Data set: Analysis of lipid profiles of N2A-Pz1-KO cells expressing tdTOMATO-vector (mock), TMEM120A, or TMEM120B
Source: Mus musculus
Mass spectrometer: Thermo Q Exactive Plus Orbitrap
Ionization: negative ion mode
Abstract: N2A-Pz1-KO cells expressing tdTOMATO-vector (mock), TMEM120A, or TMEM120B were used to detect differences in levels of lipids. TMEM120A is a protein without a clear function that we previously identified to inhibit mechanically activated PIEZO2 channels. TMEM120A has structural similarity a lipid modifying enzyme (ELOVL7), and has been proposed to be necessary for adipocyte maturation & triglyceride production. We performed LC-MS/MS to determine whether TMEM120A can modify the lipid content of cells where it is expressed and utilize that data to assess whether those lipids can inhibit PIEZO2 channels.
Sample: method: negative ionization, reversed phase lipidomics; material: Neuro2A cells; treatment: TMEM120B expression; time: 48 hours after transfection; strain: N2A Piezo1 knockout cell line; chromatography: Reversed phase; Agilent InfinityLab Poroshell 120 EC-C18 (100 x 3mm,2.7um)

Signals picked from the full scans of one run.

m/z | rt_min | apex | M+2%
435.2881 | 9.64 | 6.5e4 | -
482.2539 | 9.64 | 5.7e4 | -
694.3943 | 9.64 | 5.7e4 | -
682.3942 | 9.64 | 5.3e4 | -
727.4607 | 9.64 | 5.1e4 | -
1025.6511 | 9.64 | 8.6e4 | -
1125.7119 | 9.64 | 5.5e4 | -
523.2867 | 9.64 | 5.1e4 | -
253.1444 | 9.64 | 5.1e4 | -
583.3359 | 9.65 | 1.8e5 | -
554.3101 | 9.65 | 9.2e4 | -
579.9153 | 9.65 | 8.7e4 | -
678.3402 | 9.65 | 6.5e4 | -
738.3513 | 9.65 | 6.4e4 | -
273.9764 | 9.65 | 6.0e4 | -
744.3684 | 9.66 | 3.5e5 | -
226.0576 | 9.66 | 2.5e5 | -
669.4080 | 9.66 | 1.3e5 | -
1184.7174 | 9.66 | 1.0e5 | -
288.0305 | 9.66 | 8.7e4 | -
228.0573 | 9.66 | 6.1e4 | -
257.1758 | 9.66 | 5.4e4 | -
1106.6510 | 9.66 | 5.3e4 | -
797.4476 | 9.67 | 1.7e5 | -
826.3726 | 9.67 | 1.0e5 | -
726.4568 | 9.67 | 9.9e4 | -
756.4690 | 9.67 | 9.6e4 | -
584.3730 | 9.67 | 7.5e4 | -
306.0448 | 9.67 | 6.3e4 | -
828.4893 | 9.67 | 6.1e4 | -
724.3812 | 9.67 | 5.6e4 | -
227.1652 | 9.67 | 5.3e4 | -
318.9045 | 9.67 | 5.3e4 | -
649.3527 | 9.67 | 5.0e4 | -
551.3176 | 9.69 | 1.9e5 | -
507.3162 | 9.69 | 1.2e5 | -
211.0975 | 9.69 | 9.0e4 | -
558.3143 | 9.69 | 7.6e4 | -
730.3531 | 9.69 | 6.1e4 | -
261.0241 | 9.69 | 5.0e4 | -
233.0453 | 9.70 | 7.6e4 | -
931.5814 | 9.71 | 5.9e4 | -
1081.6491 | 9.71 | 2.7e5 | -
281.2485 | 9.71 | 1.5e5 | -
1006.6886 | 9.71 | 1.2e5 | -
435.2752 | 9.71 | 9.7e4 | -
1164.6530 | 9.71 | 5.9e4 | -
471.2628 | 9.71 | 5.0e4 | -
256.2362 | 9.72 | 1.9e5 | -
654.3621 | 9.72 | 9.6e4 | -
576.2708 | 9.72 | 9.1e4 | -
253.1445 | 9.72 | 5.1e4 | -
267.1435 | 9.72 | 4.8e4 | -
710.4336 | 9.72 | 4.8e4 | -
522.2999 | 9.73 | 2.4e5 | -
565.3116 | 9.73 | 7.4e4 | -
1049.6550 | 9.73 | 7.2e4 | -
798.4507 | 9.73 | 5.9e4 | -
508.3040 | 9.73 | 5.8e4 | -
538.3509 | 9.74 | 1.7e5 | -
563.2714 | 9.74 | 1.6e5 | -
477.9618 | 9.74 | 1.4e5 | -
698.4261 | 9.74 | 9.7e4 | -
1061.5819 | 9.74 | 9.4e4 | -
618.2888 | 9.75 | 1.3e5 | -
1003.5801 | 9.75 | 1.3e5 | -
566.3077 | 9.75 | 1.1e5 | -
578.2191 | 9.75 | 1.0e5 | -
1163.6494 | 9.75 | 8.3e4 | -
1105.6479 | 9.75 | 7.1e4 | -
636.2827 | 9.75 | 5.8e4 | -
979.5806 | 9.76 | 3.3e5 | -
239.1288 | 9.76 | 8.5e4 | -
622.3124 | 9.76 | 8.3e4 | -
572.2975 | 9.76 | 6.9e4 | -
433.2420 | 9.76 | 5.8e4 | -
725.3073 | 9.76 | 4.9e4 | -
227.1288 | 9.77 | 1.4e5 | -
521.3041 | 9.77 | 7.1e4 | -
564.2745 | 9.77 | 6.9e4 | -
539.3544 | 9.77 | 6.7e4 | -
630.3776 | 9.77 | 3.3e5 | -
562.3031 | 9.77 | 1.3e5 | -
709.4302 | 9.77 | 1.0e5 | -
541.2890 | 9.77 | 9.5e4 | -
232.9754 | 9.77 | 8.2e4 | -
484.3310 | 9.77 | 6.6e4 | -
201.0768 | 9.77 | 5.9e4 | -
619.2906 | 9.77 | 5.3e4 | -
916.5709 | 9.78 | 6.1e4 | -
685.2016 | 9.78 | 5.7e4 | -
451.2826 | 9.79 | 2.0e5 | -
478.6278 | 9.79 | 1.4e5 | -
1004.5831 | 9.79 | 7.8e4 | -
668.3769 | 9.79 | 6.1e4 | -
1062.7200 | 9.80 | 1.4e5 | -
543.3750 | 9.80 | 8.9e4 | -
752.4741 | 9.80 | 7.1e4 | -
587.3464 | 9.80 | 6.9e4 | -
278.1760 | 9.80 | 6.8e4 | -
